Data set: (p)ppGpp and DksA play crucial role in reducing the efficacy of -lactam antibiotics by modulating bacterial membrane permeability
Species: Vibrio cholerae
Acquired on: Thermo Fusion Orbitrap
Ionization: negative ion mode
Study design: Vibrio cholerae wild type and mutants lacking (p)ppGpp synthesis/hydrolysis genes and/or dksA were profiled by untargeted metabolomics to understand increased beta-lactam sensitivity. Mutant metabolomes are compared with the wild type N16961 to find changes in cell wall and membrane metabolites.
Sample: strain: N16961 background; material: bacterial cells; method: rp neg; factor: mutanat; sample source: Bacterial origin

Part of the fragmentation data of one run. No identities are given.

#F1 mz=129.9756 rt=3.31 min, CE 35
61.9881 100

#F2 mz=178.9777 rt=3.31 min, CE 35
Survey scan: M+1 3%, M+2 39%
59.9708 10
61.0215 11
70.9594 10
81.0399 9
90.9978 78
105.0855 11
134.9876 100

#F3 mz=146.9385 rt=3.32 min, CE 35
61.9881 100

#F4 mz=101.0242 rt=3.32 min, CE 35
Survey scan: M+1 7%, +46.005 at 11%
51.9171 79
53.5286 73
55.0657 91
65.6289 83
93.9803 100

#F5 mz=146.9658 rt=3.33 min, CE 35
61.9881 100

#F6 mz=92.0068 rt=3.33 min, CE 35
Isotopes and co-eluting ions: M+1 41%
51.2862 81
51.4365 82
53.5196 89
55.2870 93
58.1645 100
69.4072 99
71.8503 83
73.1464 84
74.2412 80
78.2110 79
80.2794 90

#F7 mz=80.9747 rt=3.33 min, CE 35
52.3407 100
68.9186 89
69.7956 81
73.9263 76

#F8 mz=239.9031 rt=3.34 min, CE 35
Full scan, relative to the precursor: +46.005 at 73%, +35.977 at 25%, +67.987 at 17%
53.3274 82
54.7821 84
74.6347 100
75.1322 81
76.7135 98
79.8156 86
85.0398 90
92.9790 75
97.4696 80
116.8448 86
153.7029 82

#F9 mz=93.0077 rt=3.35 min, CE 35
56.3158 86
64.6976 89
68.7207 94
84.8126 100

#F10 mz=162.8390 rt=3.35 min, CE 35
61.9880 59
64.9806 48
132.9158 46
162.8383 100

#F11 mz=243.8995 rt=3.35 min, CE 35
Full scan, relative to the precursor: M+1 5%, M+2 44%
61.9881 100
66.0003 11
66.9985 9
149.9707 16
149.9775 10
149.9847 11
149.9987 15
165.1028 12
193.2165 11
197.9060 15
225.1904 10
231.2691 11

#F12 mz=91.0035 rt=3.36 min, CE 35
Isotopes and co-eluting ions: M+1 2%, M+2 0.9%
52.1008 95
67.9178 100
69.0734 89
69.1328 96
69.4598 83
70.5646 86
72.5440 84

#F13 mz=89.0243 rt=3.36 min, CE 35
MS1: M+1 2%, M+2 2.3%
55.0769 15
57.0392 14
66.0429 13
69.0525 14
89.0241 100

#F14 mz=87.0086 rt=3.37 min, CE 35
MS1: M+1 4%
52.0978 82
52.4652 86
54.4310 86
56.4719 88
59.3133 100
69.5496 84
72.1174 89
72.9399 83
74.0028 91
74.4670 100
80.8611 98
82.0265 88

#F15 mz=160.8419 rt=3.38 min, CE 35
50.3177 25
51.6790 27
56.3049 26
60.2609 37
60.5542 25
65.0278 25
68.6727 28
69.5073 28
75.2102 27
99.5752 28
103.4059 37
113.5897 30
148.4576 27
160.8416 100

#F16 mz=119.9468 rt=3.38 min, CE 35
51.8977 14
56.3339 14
61.9880 100
75.4305 13
75.7466 15
89.1931 15
92.8910 13
105.2926 15

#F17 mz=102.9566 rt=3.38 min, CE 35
52.8921 93
54.3480 83
55.6981 83
57.7092 95
61.3939 96
77.4213 90
86.4431 100

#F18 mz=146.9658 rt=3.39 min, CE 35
61.9881 100

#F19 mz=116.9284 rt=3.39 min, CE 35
73.0290 11
99.9255 100
116.9282 70

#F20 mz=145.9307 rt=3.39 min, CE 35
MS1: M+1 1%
53.0021 45
61.9880 100
63.9298 52
96.0793 57
104.8850 50

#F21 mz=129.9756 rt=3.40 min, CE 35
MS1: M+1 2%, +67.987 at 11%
61.9881 100

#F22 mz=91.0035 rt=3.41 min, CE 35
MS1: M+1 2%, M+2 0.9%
55.0983 85
64.7177 78
84.2483 100

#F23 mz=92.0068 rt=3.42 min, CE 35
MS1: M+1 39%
53.5283 90
55.7680 76
59.3772 81
60.5224 100

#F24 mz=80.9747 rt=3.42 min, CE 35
51.6468 100
51.7749 91
51.8126 86
60.6780 82
62.4102 88
62.6774 96
65.7952 80

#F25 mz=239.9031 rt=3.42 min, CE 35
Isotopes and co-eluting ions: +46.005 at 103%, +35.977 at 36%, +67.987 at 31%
55.9722 92
56.6948 80
59.0552 97
59.5689 96
76.2698 100
81.1103 97
97.6814 82
173.5558 85

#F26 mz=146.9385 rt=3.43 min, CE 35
61.9881 100

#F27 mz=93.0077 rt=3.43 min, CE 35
51.8847 100
52.9890 83
56.3462 81
56.3622 81
58.2165 75
64.1139 77
70.1913 96
75.0298 77
77.2423 82
81.1469 90

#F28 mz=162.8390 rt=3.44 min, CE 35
51.8594 35
53.0954 40
55.0905 32
58.1799 32
90.1573 33
100.1534 38
130.8071 42
143.0370 44
149.4191 39
162.8387 100

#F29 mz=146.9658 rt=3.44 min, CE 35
61.9881 100

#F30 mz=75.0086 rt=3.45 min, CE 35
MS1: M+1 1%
51.0557 10
54.7806 10
60.8844 12
61.9470 12
65.5181 10
75.0085 100

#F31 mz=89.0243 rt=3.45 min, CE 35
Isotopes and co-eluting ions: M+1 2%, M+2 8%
52.0800 10
54.8241 10
75.2294 10
89.0240 100

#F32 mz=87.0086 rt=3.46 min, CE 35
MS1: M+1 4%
53.6480 77
55.3217 83
65.5252 100
74.1161 85
80.9324 89
87.0083 85

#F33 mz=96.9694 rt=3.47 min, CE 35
52.8988 5
53.9300 6
53.9568 5
68.9804 5
78.9588 100
79.9571 70
89.8950 6

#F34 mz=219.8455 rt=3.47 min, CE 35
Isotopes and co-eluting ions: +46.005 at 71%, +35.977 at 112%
51.9012 34
53.8923 34
62.9895 43
66.0172 37
122.0259 40
129.8669 100
134.1547 34
208.2661 36
219.8456 55

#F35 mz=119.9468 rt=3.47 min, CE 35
53.1187 11
54.0612 10
56.1242 10
61.9881 100
64.9233 10
65.4171 11
67.1762 12
74.2413 12

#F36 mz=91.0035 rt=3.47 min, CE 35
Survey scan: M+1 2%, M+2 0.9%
55.5871 80
56.8190 92
63.5659 100
67.9392 85
71.8685 82
80.6474 90

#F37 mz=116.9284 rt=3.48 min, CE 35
59.0135 3
73.0290 13
99.9255 100
101.9001 3
116.9282 80

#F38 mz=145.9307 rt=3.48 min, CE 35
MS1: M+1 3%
53.8698 55
56.6807 45
58.5531 59
61.9880 100
62.2319 49
64.1085 51
66.4628 51
66.7418 52
68.0827 50
69.1190 46
84.7474 43
90.3456 46
96.4421 47
99.2642 44
106.2110 44
110.2215 46
124.0199 44
135.7346 43

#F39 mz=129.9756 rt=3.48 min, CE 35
61.9881 100

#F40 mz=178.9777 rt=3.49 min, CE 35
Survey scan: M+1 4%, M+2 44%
59.0304 15
88.9430 15
90.9978 91
92.8762 16
100.1028 18
134.9876 100
141.8858 17
154.1908 17
175.0097 17
177.1820 17
178.9777 15

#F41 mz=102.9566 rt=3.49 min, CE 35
50.4502 84
52.1716 90
62.8212 100

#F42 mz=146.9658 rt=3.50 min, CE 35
61.9881 100

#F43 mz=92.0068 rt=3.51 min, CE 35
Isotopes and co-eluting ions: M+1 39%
56.2440 87
63.4670 85
65.3581 95
66.3531 81
71.0709 82
74.1361 100
78.4501 90

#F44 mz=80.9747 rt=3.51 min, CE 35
51.5541 96
60.4876 100

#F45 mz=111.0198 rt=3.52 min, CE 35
51.9537 83
86.9252 85
92.8089 71
102.3322 92
111.0193 100

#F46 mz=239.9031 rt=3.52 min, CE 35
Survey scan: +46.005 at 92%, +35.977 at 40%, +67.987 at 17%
52.2156 91
88.7183 94
96.1434 96
121.4886 91
132.1194 100

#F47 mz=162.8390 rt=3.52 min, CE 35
60.0113 42
61.9880 58
81.9065 42
162.8383 100

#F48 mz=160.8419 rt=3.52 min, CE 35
52.0421 43
61.9700 43
68.9617 45
81.1090 46
86.9718 40
86.9804 39
104.9860 87
124.1650 40
160.8416 100

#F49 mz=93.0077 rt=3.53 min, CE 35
50.3424 71
50.7261 77
58.7536 79
59.2451 100
62.4344 75
63.9387 86
87.5580 85

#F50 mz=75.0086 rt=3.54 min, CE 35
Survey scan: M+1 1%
51.1654 10
57.3843 11
58.5260 11
75.0085 100

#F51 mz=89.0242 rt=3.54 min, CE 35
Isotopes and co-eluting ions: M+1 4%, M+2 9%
57.0776 12
73.9543 12
76.9790 14
89.0241 100

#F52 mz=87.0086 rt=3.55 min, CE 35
51.0201 88
58.6975 86
66.3257 82
73.5606 87
80.4476 73
87.0085 100

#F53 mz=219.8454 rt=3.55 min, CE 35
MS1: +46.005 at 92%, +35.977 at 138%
59.1884 23
61.1314 21
61.6425 23
63.5732 20
65.0262 24
76.4479 22
119.9482 22
123.9221 21
156.4599 24
173.5420 100
204.3733 24

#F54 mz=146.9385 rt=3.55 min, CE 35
61.9881 100

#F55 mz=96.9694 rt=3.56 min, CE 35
51.1430 6
54.6616 6
56.2670 6
58.7490 6
71.4175 6
77.6674 6
78.9587 100
79.9570 80

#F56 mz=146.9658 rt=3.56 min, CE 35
61.9881 100

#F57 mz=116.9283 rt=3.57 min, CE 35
73.0290 11
99.9255 100
116.9282 66

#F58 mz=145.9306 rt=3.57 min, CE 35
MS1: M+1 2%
53.0822 33
61.9879 100
109.8472 31
116.1482 32
131.8918 41
142.8136 36

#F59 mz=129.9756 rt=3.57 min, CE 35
61.9881 100

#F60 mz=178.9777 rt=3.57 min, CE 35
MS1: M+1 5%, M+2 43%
50.5737 13
51.8833 11
56.2309 18
63.1793 12
77.3998 11
84.8395 12
88.1746 11
90.9979 100
96.6902 13
105.2425 14
134.9875 87
148.2445 13
164.9518 11

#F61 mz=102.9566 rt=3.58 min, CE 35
53.4627 91
54.1674 84
54.7292 94
54.7606 97
57.1546 100
62.3482 93
64.8055 93
69.1817 86
79.6107 84
90.9356 96

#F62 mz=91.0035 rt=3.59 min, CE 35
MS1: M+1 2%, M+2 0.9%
59.6600 100
70.2620 69
84.3092 85

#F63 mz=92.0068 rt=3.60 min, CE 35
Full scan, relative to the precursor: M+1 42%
52.7634 80
58.1852 88
66.7292 92
85.6642 100
86.0357 90
88.4491 78

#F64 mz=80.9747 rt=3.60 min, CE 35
53.8093 96
66.8789 100

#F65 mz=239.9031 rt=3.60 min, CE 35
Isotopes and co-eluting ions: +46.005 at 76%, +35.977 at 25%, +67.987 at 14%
50.1373 80
50.3553 100
56.5175 83
58.8322 80
65.2983 77
72.5276 90
74.5684 96
78.5285 87
81.2161 91
94.6432 85
104.8011 94
109.4490 95
140.5285 79

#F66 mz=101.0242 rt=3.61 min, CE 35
50.3696 84
56.6873 100
57.3360 100
57.7581 94
66.9738 99
71.8709 92
72.6353 86
89.2324 96
91.3653 90

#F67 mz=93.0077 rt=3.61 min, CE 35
60.8711 95
68.6013 98
73.6577 97
75.4333 92
87.2082 100

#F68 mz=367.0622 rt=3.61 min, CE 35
51.1313 24
55.4371 20
60.3726 23
64.4053 22
67.2776 27
67.3240 25
78.5970 26
82.2899 23
99.8099 24
108.1742 25
109.2784 27
132.2854 24
150.0416 100
230.7722 30
282.0844 89

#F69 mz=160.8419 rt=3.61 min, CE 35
55.9934 48
104.9860 54
122.8299 42
141.0457 42
160.8416 100

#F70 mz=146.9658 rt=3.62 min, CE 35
61.9881 100

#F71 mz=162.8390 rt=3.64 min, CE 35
51.9691 42
57.9025 34
61.9880 42
72.9943 40
118.9917 41
162.8387 100

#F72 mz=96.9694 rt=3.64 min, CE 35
50.4950 5
51.6959 5
61.2185 7
69.7477 7
70.8383 5
78.9588 100
79.2158 6
79.9570 64

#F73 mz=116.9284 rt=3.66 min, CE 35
73.0291 12
94.3467 3
94.6821 3
99.9255 100
116.9282 79

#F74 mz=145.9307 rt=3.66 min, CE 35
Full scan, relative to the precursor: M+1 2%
61.9879 100
101.9331 35
119.0696 28
131.9499 30
